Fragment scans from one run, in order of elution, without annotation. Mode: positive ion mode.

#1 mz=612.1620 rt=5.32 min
m/z 59.0612(4), 207.0365(25), 223.0668(19), 267.0051(15), 281.0523(100), 297.0848(44), 299.0547(9), 312.3489(10), 312.3657(3), 355.0688(87), 371.0996(10), 373.0913(17), 487.0395(16), 577.1415(9), 595.1230(24), 595.1324(22), 612.1562(85).

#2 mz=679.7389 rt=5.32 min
m/z 184.0726(3), 312.3634(9), 340.3567(100), 368.3889(9).

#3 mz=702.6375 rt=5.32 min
m/z 184.0722(11), 312.3619(100), 702.6340(26).

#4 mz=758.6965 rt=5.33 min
m/z 184.0738(2), 284.2878(2), 312.3615(100), 340.3941(2), 368.3882(26), 391.2768(2), 758.7001(72).

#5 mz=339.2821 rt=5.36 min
m/z 59.0639(13), 59.0672(47), 60.0642(9), 69.0735(24), 70.0673(14), 100.0767(17), 149.1348(14), 158.9976(32), 219.0373(34), 227.0844(26), 256.1197(36), 256.9625(100), 278.9847(19), 279.0672(19), 322.3113(51).

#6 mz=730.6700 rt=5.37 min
m/z 149.0211(8), 312.3633(100), 338.3706(6), 339.3812(2), 340.3467(6), 340.3928(77), 391.2619(4), 391.2880(11), 730.6596(31).

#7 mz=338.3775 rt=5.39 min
m/z 55.0603(1), 59.0638(10), 60.0598(1), 60.0836(3), 69.0729(1), 83.0888(1), 84.0858(1), 95.0873(1), 107.0882(1), 121.0977(1), 149.0291(1), 170.1550(1), 184.1681(1), 191.1810(1), 212.1983(2), 254.1517(1), 256.2645(1), 303.3000(4), 320.1752(1), 321.2773(1), 321.3141(5), 338.3758(100).

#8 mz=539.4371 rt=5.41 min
m/z 59.0638(26), 88.1138(4), 105.0274(1), 261.1021(4), 312.3662(13), 481.2574(6), 481.4719(27), 495.3046(15), 522.3893(9), 522.4167(12), 539.4442(100).

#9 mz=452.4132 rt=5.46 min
m/z 58.9642(1), 59.0665(4), 60.0645(1), 100.0402(3), 127.0707(1), 133.0828(1), 140.1180(1), 167.9937(2), 174.0951(1), 182.1194(17), 326.3387(2), 392.3847(4), 393.3723(2), 394.3835(2), 394.4228(2), 417.3701(1), 434.4056(2), 434.4359(3), 435.3322(2), 435.3618(10), 435.3990(13), 452.4068(100).

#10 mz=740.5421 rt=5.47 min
m/z 88.1113(18), 312.3562(9), 313.2672(6), 313.3550(11), 326.3706(10), 350.3433(15), 350.3775(6), 358.3378(9), 380.3154(6), 382.4130(6), 383.1379(6), 383.3330(10), 383.4131(11), 462.4177(7), 557.5066(13), 597.4816(100), 599.4981(17), 625.4849(6), 625.5421(8), 681.5125(6), 722.4964(7), 723.5003(14).

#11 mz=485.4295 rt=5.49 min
m/z 59.0625(17), 132.1357(34), 326.3771(4), 427.4129(11), 467.3861(2), 467.4542(10), 485.4302(100).

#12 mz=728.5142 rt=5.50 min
m/z 184.0707(84), 338.3429(24), 338.3754(100), 338.4074(6), 368.3548(13), 450.3598(7), 548.5093(12), 548.5433(52), 566.5699(45), 710.5942(21), 711.5364(18).

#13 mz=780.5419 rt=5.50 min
m/z 125.0016(1), 184.0737(12), 283.0469(3), 342.9968(1), 354.3726(6), 355.0577(2), 357.0731(4), 359.0722(1), 372.0978(1), 373.0884(1), 374.0901(1), 390.3416(6), 413.2666(41), 414.2762(1), 431.0902(2), 447.1133(1), 505.0817(2), 597.4853(1), 639.5037(8), 639.5291(2), 745.1765(2), 780.5475(100).

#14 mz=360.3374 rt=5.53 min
m/z 58.0678(6), 105.0354(3), 163.0768(21), 282.3176(17), 283.3184(19), 284.3199(62), 301.1396(6), 343.1537(3), 343.1732(2), 343.2184(2), 360.3416(100).

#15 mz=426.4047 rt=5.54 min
m/z 59.0637(59), 74.0940(4), 88.1135(3), 109.1078(1), 111.0842(6), 155.0719(12), 282.3126(18), 326.3454(9), 342.3442(7), 354.3844(9), 368.3541(39), 368.3932(10), 384.3781(9), 408.4155(31), 409.3168(2), 409.3921(13), 409.4098(51), 426.3996(100).

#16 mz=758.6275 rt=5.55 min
m/z 184.0718(3), 282.3147(15), 308.3214(3), 312.3312(2), 312.3589(15), 312.3759(5), 326.3403(10), 326.3637(2), 354.3785(2), 368.1828(3), 368.3517(100), 368.4117(14), 368.4325(5), 391.3329(10), 573.4711(3), 617.5173(6), 699.4551(9), 715.4094(2), 758.6226(19).

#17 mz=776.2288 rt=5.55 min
m/z 267.0002(4), 281.0502(5), 297.0788(9), 341.0048(5), 341.0231(11), 355.0676(34), 359.0188(3), 371.1059(24), 384.3837(7), 429.0858(9), 445.1115(17), 503.0903(4), 503.1176(6), 571.4826(5), 591.5389(4), 593.4407(8), 593.4512(7), 717.4489(6), 717.4789(3), 741.1884(11), 767.4548(4), 776.2279(100).

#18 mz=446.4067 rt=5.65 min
m/z 57.0705(10), 59.0639(71), 121.1027(5), 149.0233(16), 185.1256(12), 186.1092(18), 186.1179(18), 187.1186(12), 282.3136(37), 299.2599(8), 316.2657(16), 324.3300(63), 373.3681(8), 428.3892(64), 428.4127(27), 429.3723(100), 429.3982(50).

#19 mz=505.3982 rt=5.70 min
m/z 59.0639(23), 102.1254(1), 181.0179(5), 446.3862(5), 447.3992(4), 447.4261(4), 505.3944(100).

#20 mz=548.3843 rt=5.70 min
m/z 102.1297(2), 251.0460(3), 270.3185(3), 282.3143(8), 307.1089(17), 324.3150(4), 363.1750(45), 419.2383(36), 472.4109(22), 475.2976(100), 490.4211(15), 531.4028(6), 548.3913(12).

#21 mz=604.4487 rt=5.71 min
m/z 74.0967(4), 326.3424(100), 326.3751(79), 475.2903(4), 548.3936(12), 569.4618(3), 604.4496(46).

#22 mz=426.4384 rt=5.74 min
m/z 59.0646(11), 71.0878(1), 281.2137(1), 282.3161(28), 298.3516(5), 310.3360(5), 310.3563(4), 326.3391(14), 352.3628(13), 354.3541(4), 366.3739(11), 368.3849(10), 370.3668(55), 373.3741(1), 391.3877(4), 408.2855(6), 408.4173(6), 409.3973(37), 426.4341(100).

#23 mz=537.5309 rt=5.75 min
m/z 59.0605(4), 282.3071(1), 297.2008(2), 297.2111(1), 298.3446(15), 299.3517(15), 476.5147(3), 519.5232(16), 520.4969(11), 520.5238(2), 537.5314(100).

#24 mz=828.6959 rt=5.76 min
m/z 298.3459(100), 645.4854(4), 769.4556(3).

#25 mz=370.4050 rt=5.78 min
m/z 282.3187(4), 300.3272(3), 352.3583(100), 352.3942(32).

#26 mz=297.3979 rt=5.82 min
m/z 121.0279(3), 122.0294(5), 149.0233(95), 150.0267(100), 205.0861(8), 206.0921(26), 241.0900(3), 280.1634(36).

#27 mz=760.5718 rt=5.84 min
m/z 184.0737(9), 298.3496(2), 299.3573(1), 441.3110(1), 575.5034(14), 619.4592(2), 619.4840(2), 619.5272(3), 637.4843(1), 703.5829(2), 717.4454(2), 760.5789(100).

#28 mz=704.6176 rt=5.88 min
m/z 124.9999(4), 184.0730(100), 185.0760(30), 686.5657(9), 702.3273(5).

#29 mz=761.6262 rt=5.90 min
m/z 184.0721(21), 703.5715(100).

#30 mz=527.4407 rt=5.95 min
m/z 59.0639(21), 132.1381(11), 474.3478(5), 478.4498(21), 510.4518(10), 510.4796(16), 527.4345(100).

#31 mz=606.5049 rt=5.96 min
m/z 310.3510(3), 328.3575(100), 606.4964(19).

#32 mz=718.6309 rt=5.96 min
m/z 184.0732(90), 185.0751(5), 265.2704(3), 285.2404(15), 311.2575(13), 313.2744(3), 328.3568(72), 520.5018(5), 521.4539(25), 537.5009(3), 538.5124(9), 539.4739(9), 556.5279(5), 575.4984(100), 577.5363(4), 603.5390(8), 700.5692(31), 701.5109(10).

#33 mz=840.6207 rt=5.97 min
m/z 184.0715(11), 563.5367(4), 577.5360(2), 595.4856(3), 627.5316(4), 651.5329(100), 652.5388(2), 653.5466(14), 654.5475(14), 655.5541(78), 657.4871(3), 698.5265(2), 699.5261(32), 781.4621(2), 781.4861(2), 782.5683(84), 823.5457(12), 823.5934(2).

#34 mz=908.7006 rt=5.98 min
m/z 184.0735(5), 298.3462(69), 627.5416(3), 628.5349(2), 629.5141(2), 629.5468(7), 630.5490(6), 631.5519(12), 650.5353(2), 706.5504(1), 723.5338(6), 723.5680(1), 828.6251(6), 828.6574(6), 848.4614(6), 872.4548(2), 891.5447(2), 891.5843(3), 908.6974(100).

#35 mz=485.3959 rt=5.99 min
m/z 81.0737(1), 95.0860(1), 97.0667(1), 121.0278(4), 149.0570(6), 149.0701(2), 149.1331(1), 165.0910(27), 303.3040(1), 313.2762(4), 320.3077(2), 321.2873(1), 321.3126(24), 322.3166(2), 450.4334(1), 468.4457(1), 483.8649(2), 485.3964(100).

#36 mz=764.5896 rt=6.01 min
m/z 184.0729(3), 337.2726(8), 579.5223(10), 623.5011(100), 706.5371(22).

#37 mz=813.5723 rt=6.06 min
m/z 341.3020(5), 342.3101(5), 627.5328(17), 628.5368(100).

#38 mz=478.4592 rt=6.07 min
m/z 88.0778(2), 88.1132(82), 95.0851(2), 137.1288(2), 433.4422(6), 443.4117(2), 443.4342(3), 460.4639(3), 461.4335(57), 478.4637(100).

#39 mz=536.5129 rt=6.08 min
m/z 59.0626(14), 145.1069(1), 265.0146(4), 266.1808(4), 298.3481(12), 536.5101(100).

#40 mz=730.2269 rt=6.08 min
m/z 184.0740(100), 185.0765(9), 589.5196(3), 705.5872(4), 727.5645(7).

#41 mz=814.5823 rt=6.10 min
m/z 627.5348(4), 628.5368(7), 629.5452(100), 673.5161(49), 806.5651(4).

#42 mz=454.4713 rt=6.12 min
m/z 59.0618(9), 139.1106(2), 282.2708(4), 282.2955(3), 313.2715(3), 396.4226(49), 413.2650(100), 436.4174(7), 437.3943(3), 437.4196(6), 437.4423(12), 454.4694(74).

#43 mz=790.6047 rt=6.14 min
m/z 184.0729(13), 603.5332(2), 604.5384(4), 605.5405(20), 732.5523(100).

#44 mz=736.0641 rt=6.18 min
m/z 184.0733(91), 185.0757(26), 186.0763(15), 187.0825(7), 313.2839(4), 314.2743(5), 314.2889(2), 368.3818(3), 537.5093(2), 537.5296(7), 538.5074(5), 538.5276(17), 549.4976(2), 555.5281(5), 556.5217(29), 571.4844(9), 680.5025(25), 695.4543(11), 717.5886(62), 732.5500(100), 734.5456(7), 736.0667(12).

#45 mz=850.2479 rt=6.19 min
m/z 223.0664(3), 267.0040(3), 281.0525(7), 297.0814(2), 341.0146(7), 355.0679(25), 371.1019(21), 415.0301(3), 429.0847(14), 445.1217(15), 503.0951(4), 590.5651(3), 623.4975(7), 651.5234(4), 665.5457(19), 732.5562(5), 733.5555(2), 763.4544(4), 792.5504(6), 815.2083(8), 815.2427(4), 850.2500(100).

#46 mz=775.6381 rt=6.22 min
m/z 184.0723(19), 590.5505(4), 590.5706(2), 717.5891(100), 775.6379(18).

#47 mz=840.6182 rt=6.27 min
m/z 184.0728(8), 563.5406(2), 655.5628(9), 699.5346(100), 782.5693(77).

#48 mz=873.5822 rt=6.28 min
m/z 184.0740(6), 605.5452(10), 612.5956(5), 613.5614(100), 614.5834(3), 614.6262(3), 688.6331(8), 699.5396(4), 758.5601(23), 758.5878(18), 813.4657(4), 813.5060(4), 839.5975(2), 856.6188(15), 873.5833(32).

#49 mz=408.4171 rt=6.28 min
m/z 57.0761(1), 83.0498(1), 113.1353(3), 123.0832(2), 149.0226(41), 167.0338(8), 261.1487(2), 279.1581(5), 282.3060(3), 326.3467(11), 350.3882(3), 369.2595(2), 390.4104(4), 391.2872(35), 408.4184(100).

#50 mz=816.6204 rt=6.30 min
m/z 184.0731(11), 631.5607(5), 758.5691(100), 816.6198(28).

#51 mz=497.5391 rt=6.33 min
m/z 88.1143(24), 128.0327(8), 158.1492(2), 182.1080(3), 184.0732(3), 210.1123(7), 410.4348(100), 416.4380(12), 462.4358(14), 480.3938(6), 480.4243(8), 480.4650(6), 480.4913(4).

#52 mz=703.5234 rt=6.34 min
m/z 124.9987(3), 184.0729(93), 266.2841(6), 285.2962(4), 505.5240(3), 522.5240(10), 523.5266(65), 540.5345(17), 541.5360(100), 577.5222(71), 685.5731(5).

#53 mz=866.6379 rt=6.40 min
m/z 184.0730(9), 681.5775(24), 725.5324(4), 808.5831(100).

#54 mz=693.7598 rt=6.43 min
m/z 184.0736(48), 185.0763(10), 340.3942(100), 354.3712(3), 578.5228(21), 693.7621(21).

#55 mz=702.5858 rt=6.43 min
m/z 184.0802(2), 256.2677(2), 284.2938(4), 302.2899(5), 312.3648(9), 312.3865(2), 313.2690(5), 340.3940(15), 424.4375(3), 424.4842(10), 427.3010(2), 455.3447(2), 522.5267(61), 540.5389(87), 667.5436(6), 684.5643(6), 702.5849(100).

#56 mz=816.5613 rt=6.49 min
m/z 184.0728(6), 631.5634(44), 675.5319(46), 758.5676(10), 816.5693(100).

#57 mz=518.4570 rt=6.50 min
m/z 159.0662(3), 282.3125(7), 282.3362(7), 309.3657(9), 310.3503(35), 324.3241(19), 352.3569(15), 380.3936(8), 500.4470(100), 500.4773(12), 518.4520(32).

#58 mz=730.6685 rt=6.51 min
m/z 184.0734(2), 340.3936(100), 730.6700(26).

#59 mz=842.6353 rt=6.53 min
m/z 184.0729(11), 657.5742(12), 784.5833(100).

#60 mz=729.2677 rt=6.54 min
m/z 184.0752(56), 264.2646(100), 549.5209(48), 567.5467(49).

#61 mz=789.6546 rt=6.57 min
m/z 184.0738(9), 603.5309(11), 604.5363(100), 605.5479(17), 648.4929(2), 730.4745(2), 731.6039(41).

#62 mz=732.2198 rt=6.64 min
m/z 125.0010(3), 184.0728(100), 185.0762(6), 590.5230(2), 591.5332(4).

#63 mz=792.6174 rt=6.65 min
m/z 184.0729(37), 605.5495(13), 606.5535(19), 607.5555(100), 651.5341(50), 734.5656(53).

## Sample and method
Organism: Mus musculus
Material: dorsal root ganglia
Time: 16 weeks of age
Strain: C57BL/6
Treatment: control diet
Title: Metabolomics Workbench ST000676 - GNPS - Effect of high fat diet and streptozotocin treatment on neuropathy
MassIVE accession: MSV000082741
